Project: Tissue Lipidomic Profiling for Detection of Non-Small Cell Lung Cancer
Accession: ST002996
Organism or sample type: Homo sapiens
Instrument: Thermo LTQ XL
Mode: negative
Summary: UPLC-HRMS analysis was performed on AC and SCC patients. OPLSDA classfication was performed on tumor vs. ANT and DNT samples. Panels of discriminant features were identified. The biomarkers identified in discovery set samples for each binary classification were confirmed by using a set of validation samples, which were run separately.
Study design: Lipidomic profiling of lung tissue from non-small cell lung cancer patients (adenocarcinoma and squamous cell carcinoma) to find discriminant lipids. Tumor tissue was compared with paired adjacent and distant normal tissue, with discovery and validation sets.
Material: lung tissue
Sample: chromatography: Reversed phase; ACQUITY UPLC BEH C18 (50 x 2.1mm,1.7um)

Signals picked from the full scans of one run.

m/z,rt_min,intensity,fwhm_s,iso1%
906.7367,14.13,1.1e5,5,-
813.6854,14.13,1.1e5,10,-
144.9906,14.13,5.2e4,24,-
115.0387,14.13,5.2e4,9,-
924.7126,14.15,3.7e5,6,53
848.6779,14.15,3.1e5,8,-
762.5283,14.15,3.1e5,11,37
941.6953,14.15,2.8e5,8,-
729.6376,14.15,2.8e5,9,-
634.6137,14.15,2.6e5,8,37
702.6183,14.15,2.0e5,9,55
905.7340,14.15,1.2e5,10,-
176.0457,14.15,6.5e4,22,-
265.0735,14.15,6.1e4,12,-
976.7390,14.17,5.1e4,5,-
858.7088,14.19,2.8e5,5,-
1083.7646,14.19,8.2e4,12,-
289.0726,14.19,7.1e4,11,-
343.1247,14.19,6.7e4,52,-
222.0415,14.19,5.9e4,12,-
758.6088,14.21,4.9e5,8,40
279.0892,14.21,4.6e5,61,14
814.6330,14.21,1.9e5,8,47
778.6180,14.21,1.6e5,14,49
727.6222,14.21,9.2e4,8,-
181.0622,14.21,7.9e4,12,-
817.6482,14.21,6.5e4,10,-
154.0399,14.21,5.6e4,13,-
204.0294,14.21,5.3e4,9,-
225.0609,14.21,5.1e4,9,-
201.0411,14.21,5.1e4,14,-
836.6539,14.23,3.8e5,10,54
697.6558,14.23,1.1e5,7,-
992.7184,14.23,7.5e4,7,-
170.0460,14.23,6.2e4,16,-
943.6535,14.23,5.4e4,18,-
886.6557,14.25,3.2e5,15,49
870.7039,14.25,1.9e5,8,-
787.6403,14.25,9.7e4,6,-
1152.7572,14.25,8.5e4,9,77
181.0791,14.25,8.4e4,24,-
297.0692,14.25,4.8e4,10,-
652.6258,14.28,5.2e5,8,41
746.6281,14.28,1.3e5,6,48
704.6566,14.28,1.1e5,13,-
995.6679,14.28,8.3e4,21,-
1191.7823,14.28,8.1e4,10,-
161.0094,14.28,6.7e4,18,-
199.0617,14.28,5.9e4,23,-
340.1300,14.28,5.2e4,7,-
221.1542,14.28,5.1e4,7,-
297.2436,14.28,5.1e4,11,-
916.7024,14.30,3.7e5,10,63
890.6875,14.30,3.1e5,11,72
290.0689,14.30,2.0e5,28,-
876.7211,14.30,1.6e5,23,-
751.6254,14.30,1.0e5,9,-
966.7097,14.30,9.5e4,14,-
196.0620,14.30,9.3e4,33,-
978.7554,14.30,6.0e4,9,-
129.0545,14.30,5.5e4,10,-
196.0508,14.30,5.3e4,9,-
737.6419,14.32,3.9e5,10,-
683.6391,14.32,3.4e5,7,-
121.0394,14.32,2.6e5,21,-
802.5593,14.32,1.3e5,14,-
131.0351,14.32,1.1e5,27,-
473.2828,14.32,7.7e4,45,-
1046.7742,14.32,7.0e4,8,-
170.0714,14.32,6.0e4,17,-
710.6246,14.34,4.4e5,11,-
163.0250,14.34,2.1e5,35,-
132.8665,14.34,1.2e5,36,-
266.0881,14.34,9.3e4,59,-
709.6536,14.34,7.4e4,8,-
135.0551,14.34,6.9e4,21,-
177.0296,14.34,6.5e4,20,-
147.0300,14.34,6.4e4,10,-
121.0030,14.34,6.3e4,57,-
955.7109,14.36,3.6e5,10,52
827.6999,14.36,1.4e5,10,-
878.6989,14.36,1.2e5,9,86
149.0345,14.36,8.9e4,54,-
866.5911,14.36,8.4e4,16,-
149.0233,14.36,7.5e4,49,-
157.0397,14.36,7.2e4,54,-
198.0665,14.36,5.0e4,7,-
983.7333,14.38,5.1e5,8,65
838.6962,14.38,4.3e5,9,60
738.6647,14.38,4.2e5,13,62
854.6656,14.38,3.9e5,9,73
733.6463,14.38,3.3e5,9,46
960.7445,14.38,3.0e5,9,70
173.6603,14.38,2.5e5,8,-
986.7587,14.38,2.5e5,10,49
1059.7640,14.38,1.6e5,11,70
726.6626,14.38,1.3e5,8,-
837.6987,14.38,1.1e5,9,-
691.6369,14.38,1.1e5,9,-
173.9110,14.38,1.0e5,9,-
182.0461,14.38,1.0e5,26,-
695.1445,14.38,1.0e5,9,-
184.0508,14.38,9.2e4,62,-
223.0620,14.38,9.1e4,72,-
775.5503,14.38,8.8e4,8,-
818.5881,14.38,8.7e4,17,-
134.0460,14.38,6.5e4,62,-
289.0557,14.38,6.0e4,11,-
134.8934,14.40,4.1e5,8,-
802.6311,14.40,1.1e5,10,-
810.5285,14.40,1.1e5,33,-
724.6462,14.40,1.0e5,9,-
700.9088,14.40,8.2e4,52,-
134.8638,14.40,7.9e4,63,-
749.6423,14.40,7.3e4,9,-
169.0146,14.40,5.9e4,37,-
130.0497,14.40,5.7e4,58,-
1035.7640,14.43,4.8e5,11,89
808.6137,14.43,3.4e5,16,57
1170.7664,14.43,1.7e5,9,79
459.0599,14.43,1.3e5,66,-
118.0397,14.43,1.2e5,185,-
776.9613,14.43,9.1e4,21,-
1049.7631,14.43,6.2e4,7,-
117.0183,14.43,5.7e4,18,-
896.6378,14.45,2.5e5,8,-
189.0073,14.45,1.5e5,58,-
714.6342,14.45,1.3e5,9,-
1024.7626,14.45,8.0e4,14,-
851.6661,14.45,7.4e4,7,-
123.0187,14.45,6.8e4,56,-
280.9967,14.45,6.1e4,8,-
834.6772,14.45,5.9e4,25,-
884.7214,14.47,2.4e5,7,-
143.0239,14.47,9.5e4,53,-
248.0575,14.47,7.2e4,66,-
1085.7800,14.47,5.9e4,10,93
110.0233,14.47,5.8e4,11,-
135.0187,14.49,1.4e5,37,-
278.0929,14.49,1.3e5,44,-
174.0663,14.49,8.2e4,50,-
221.0242,14.51,7.8e4,89,-
142.0498,14.51,5.3e4,92,-
144.0556,14.53,1.9e5,139,-
160.0506,14.53,1.5e5,41,-
1004.7702,14.53,1.2e5,18,52
666.6400,14.53,1.2e5,8,43
995.6673,14.53,6.8e4,10,-
187.0251,14.53,6.3e4,33,-
177.0297,14.53,6.1e4,34,-
193.0511,14.53,5.7e4,41,-
756.6686,14.53,5.6e4,9,-
193.0344,14.53,4.8e4,19,-
686.6239,14.55,4.8e5,7,47
714.6457,14.55,3.6e5,8,-
778.5511,14.55,3.4e5,21,49
689.6224,14.55,1.2e5,10,-
369.1210,14.55,6.2e4,32,-
118.0285,14.55,6.2e4,9,-
226.0364,14.55,5.6e4,36,-
208.0621,14.55,5.3e4,16,-
876.7108,14.59,2.2e5,7,-
740.6785,14.59,1.5e5,9,49
145.0509,14.59,1.4e5,50,-
183.0667,14.59,1.0e5,38,-
187.0615,14.59,9.4e4,46,-
181.0618,14.59,9.4e4,11,-
902.7230,14.59,7.8e4,9,87
1154.7730,14.59,7.8e4,8,66
160.0142,14.59,7.3e4,43,-
154.0400,14.59,7.1e4,46,-
211.0618,14.59,6.2e4,35,-
1181.7954,14.59,5.8e4,13,-
269.2120,14.59,5.3e4,10,-
114.9885,14.59,5.1e4,26,-
725.6421,14.61,4.8e5,9,41
698.6227,14.61,4.3e5,9,52
172.0507,14.61,1.5e5,69,-
791.5603,14.61,1.3e5,13,-
980.7692,14.61,1.2e5,11,53
120.0190,14.61,8.8e4,65,-
212.9102,14.61,6.8e4,26,-
207.0305,14.61,6.3e4,57,-
130.0398,14.62,2.8e5,181,-
225.0124,14.62,2.3e5,46,-
113.9875,14.62,2.2e5,52,-
786.6387,14.62,1.6e5,11,48
185.0459,14.62,1.1e5,62,-
662.6451,14.62,6.4e4,5,-
104.0240,14.62,5.9e4,63,-
184.0618,14.62,5.3e4,50,-
926.6680,14.62,5.2e4,8,-
169.0510,14.64,1.4e5,59,-
171.0665,14.66,1.1e5,66,-
1061.7789,14.66,1.0e5,28,76
1006.7832,14.66,6.6e4,13,-
848.6622,14.66,6.5e4,5,-
116.9195,14.66,6.2e4,31,-
206.9722,14.68,2.2e5,177,-
959.7332,14.68,1.1e5,10,-
197.0461,14.68,9.7e4,61,-
706.6720,14.68,6.8e4,7,-
1079.7534,14.68,5.4e4,9,-
988.7750,14.70,1.9e5,14,74
918.7177,14.70,1.9e5,9,59
944.7340,14.70,9.8e4,10,68
191.1070,14.70,9.3e4,83,-
112.9882,14.70,5.4e4,15,-
749.6458,14.70,5.4e4,8,-
139.0501,14.70,5.2e4,11,-
1026.7763,14.74,1.7e5,13,68
255.9291,14.74,7.8e4,32,-
115.9193,14.75,3.9e5,43,-
109.0394,14.75,2.5e5,183,-
431.1409,14.75,9.6e4,37,-
711.6701,14.75,8.2e4,9,-
938.7596,14.75,7.5e4,10,-
150.0298,14.75,5.7e4,31,-
1063.7933,14.75,5.2e4,9,-
289.0555,14.75,5.2e4,29,-
156.0556,14.77,1.5e5,41,-
120.0554,14.77,1.2e5,93,-
724.9109,14.77,6.7e4,61,-
779.6569,14.77,5.3e4,12,-
225.0611,14.77,4.9e4,19,-
163.0251,14.79,1.6e5,29,-
159.0665,14.79,1.1e5,58,-
715.6414,14.79,7.4e4,5,-
168.0558,14.79,6.5e4,60,-
826.6701,14.79,5.5e4,7,-
200.0458,14.79,5.1e4,41,-
964.7756,14.79,5.0e4,10,-
299.9191,14.81,3.5e5,35,-
121.0394,14.81,3.5e5,175,-
856.6830,14.81,2.8e5,12,-
134.0347,14.81,2.5e5,59,-
148.0505,14.81,1.8e5,59,-
181.0789,14.81,1.2e5,41,-
173.0460,14.81,1.2e5,49,-
951.5153,14.81,1.0e5,11,75
294.1791,14.81,1.0e5,139,-
159.9746,14.81,9.1e4,41,-
1151.8117,14.81,7.8e4,8,-
226.9780,14.81,7.8e4,21,-
135.0551,14.81,7.6e4,31,-
990.7854,14.81,6.9e4,12,-
195.9968,14.81,5.7e4,14,-
407.1689,14.81,5.2e4,19,-
159.0189,14.81,5.0e4,44,-
804.5746,14.83,3.2e5,9,49
142.0399,14.83,2.1e5,182,-
136.0504,14.83,1.3e5,60,-
985.7980,14.83,8.6e4,9,75
502.0941,14.83,6.7e4,17,-
158.0713,14.83,6.6e4,58,-
850.6676,14.83,6.0e4,7,-
1011.8153,14.83,4.9e4,9,-
356.9512,14.85,1.0e5,31,-
176.0456,14.85,7.1e4,40,-
174.0300,14.85,6.4e4,60,-
366.9403,14.85,5.3e4,79,-
109.9982,14.85,5.2e4,73,-
358.9519,14.88,1.4e5,24,-
239.0282,14.88,1.2e5,38,-
195.0667,14.88,9.5e4,60,-
100.9322,14.88,8.6e4,43,-
352.9534,14.88,8.4e4,27,-
340.1298,14.88,7.7e4,34,-
357.9529,14.88,7.2e4,28,-
354.9517,14.88,6.6e4,26,-
415.1096,14.88,6.5e4,36,-
188.0457,14.88,6.3e4,53,-
180.8549,14.88,5.5e4,19,-
301.0848,14.88,4.9e4,14,-
442.1207,14.88,4.8e4,7,-
341.1262,14.90,2.5e5,45,-
157.0509,14.90,1.9e5,59,-
131.0352,14.90,1.5e5,34,-
132.0555,14.90,1.4e5,173,-
271.1036,14.90,1.2e5,34,-
162.0662,14.90,8.9e4,51,-
197.9624,14.90,7.9e4,28,-
255.8438,14.90,5.2e4,33,-
248.9602,14.92,3.5e5,18,-
170.8323,14.92,3.5e5,12,-
426.1257,14.92,2.7e5,31,22
470.1266,14.92,2.6e5,32,-
244.0673,14.92,2.2e5,28,-
501.0920,14.92,2.1e5,18,-
409.0964,14.92,1.9e5,33,-
168.8353,14.92,1.9e5,14,-
172.8292,14.92,1.7e5,12,-
133.0395,14.92,1.7e5,187,-
445.0732,14.92,1.3e5,16,-
199.8043,14.92,1.3e5,11,-
146.9648,14.92,1.3e5,12,-
180.9721,14.92,1.2e5,34,-
523.0895,14.92,1.2e5,26,-
862.6843,14.92,1.1e5,13,-
467.9708,14.92,1.1e5,11,-
269.9600,14.92,1.0e5,16,-
355.9525,14.92,9.8e4,21,-
547.1465,14.92,9.5e4,34,-
262.7689,14.92,7.8e4,10,-
736.1376,14.92,7.3e4,36,-
199.0617,14.92,6.4e4,32,-
477.0837,14.92,5.7e4,12,-
196.0508,14.92,5.7e4,14,-
212.0460,14.92,5.0e4,37,-
217.8353,14.92,4.8e4,52,-
531.1739,14.94,5.2e5,32,21
197.8073,14.94,2.8e5,12,-
195.8102,14.94,1.9e5,11,-
725.6859,14.94,1.5e5,11,-
530.1777,14.94,1.4e5,31,-
465.9740,14.94,1.1e5,15,-
863.6868,14.94,1.0e5,13,-
181.0795,14.94,1.0e5,14,-
429.9972,14.94,1.0e5,15,-
305.9368,14.94,9.9e4,12,-
952.5215,14.94,9.9e4,17,94
939.5157,14.94,8.8e4,9,133
147.0552,14.94,8.2e4,73,-
160.8411,14.94,7.8e4,7,-
221.1542,14.94,7.7e4,34,-
518.9893,14.94,7.0e4,21,-
683.2259,14.94,7.0e4,31,-
360.9542,14.94,6.8e4,20,-
241.0925,14.94,5.9e4,24,-
170.0714,14.94,5.7e4,138,-
516.9889,14.94,5.3e4,14,-
513.0606,14.94,5.3e4,12,-
162.8380,14.94,5.2e4,12,-
840.6859,14.96,3.7e5,8,58
180.8587,14.96,2.8e5,15,-
177.8591,14.96,2.0e5,12,-
174.8600,14.96,1.9e5,14,-
106.0397,14.96,1.3e5,170,-
209.8493,14.96,1.3e5,11,-
182.8607,14.96,1.2e5,8,-
208.8483,14.96,9.7e4,9,-
182.8558,14.96,9.1e4,9,-
307.9339,14.96,8.0e4,11,-
1182.8033,14.96,7.7e4,5,-
515.9897,14.96,6.2e4,16,-
512.9907,14.96,5.8e4,14,-
147.0299,14.96,5.8e4,36,-
982.7866,14.96,4.9e4,11,-
139.0058,14.98,2.5e5,67,-
178.8582,14.98,2.0e5,12,-
212.8491,14.98,1.7e5,23,-
481.1232,14.98,1.6e5,11,-
176.8582,14.98,1.4e5,9,-
210.8484,14.98,1.2e5,14,-
206.8503,14.98,1.1e5,15,-
179.8594,14.98,1.0e5,16,-
214.8509,14.98,8.3e4,15,-
280.9971,14.98,8.0e4,16,-
1039.7962,15.00,4.9e5,9,73
987.7638,15.00,1.5e5,7,-
736.6836,15.00,6.7e4,5,-
735.4796,15.02,1.5e5,12,76
814.6701,15.02,9.0e4,7,64
986.0803,15.04,7.4e4,17,-
710.4724,15.04,7.1e4,8,89
473.2828,15.04,4.9e4,29,-
1130.8273,15.06,5.9e4,8,135
894.5383,15.08,1.7e5,17,85
814.5199,15.08,1.2e5,17,-
659.6357,15.12,5.8e4,24,-
736.4864,15.14,1.1e5,19,-
815.0211,15.16,1.0e5,19,-
226.8299,15.20,1.8e5,46,-
1131.8432,15.20,1.3e5,9,78
736.9890,15.20,8.6e4,19,-
985.5787,15.20,8.0e4,8,-
1065.5978,15.20,7.4e4,8,104
224.0231,15.20,7.3e4,53,-
953.5306,15.20,6.3e4,12,75
905.5595,15.20,5.6e4,15,-
750.6989,15.20,5.0e4,8,68
181.0622,15.24,8.9e4,5,-
439.0763,15.28,3.9e5,48,-
1115.8505,15.28,1.1e5,8,75
848.7724,15.30,6.8e4,6,49
724.9887,15.32,2.9e5,9,-
1041.8118,15.32,1.2e5,9,60
390.8705,15.32,8.1e4,27,-
737.4943,15.33,1.0e5,20,78
181.0624,15.33,9.8e4,13,-
322.0000,15.35,5.2e4,26,-
482.0372,15.35,5.0e4,13,-
131.0352,15.37,9.0e4,19,-
367.2644,15.39,1.7e5,134,30
1103.8503,15.39,6.9e4,9,90
311.2018,15.39,5.5e4,39,-
145.0506,15.41,9.9e4,8,-
436.0318,15.41,6.3e4,34,-
269.2123,15.41,4.9e4,28,-
1133.8620,15.43,1.6e5,8,85
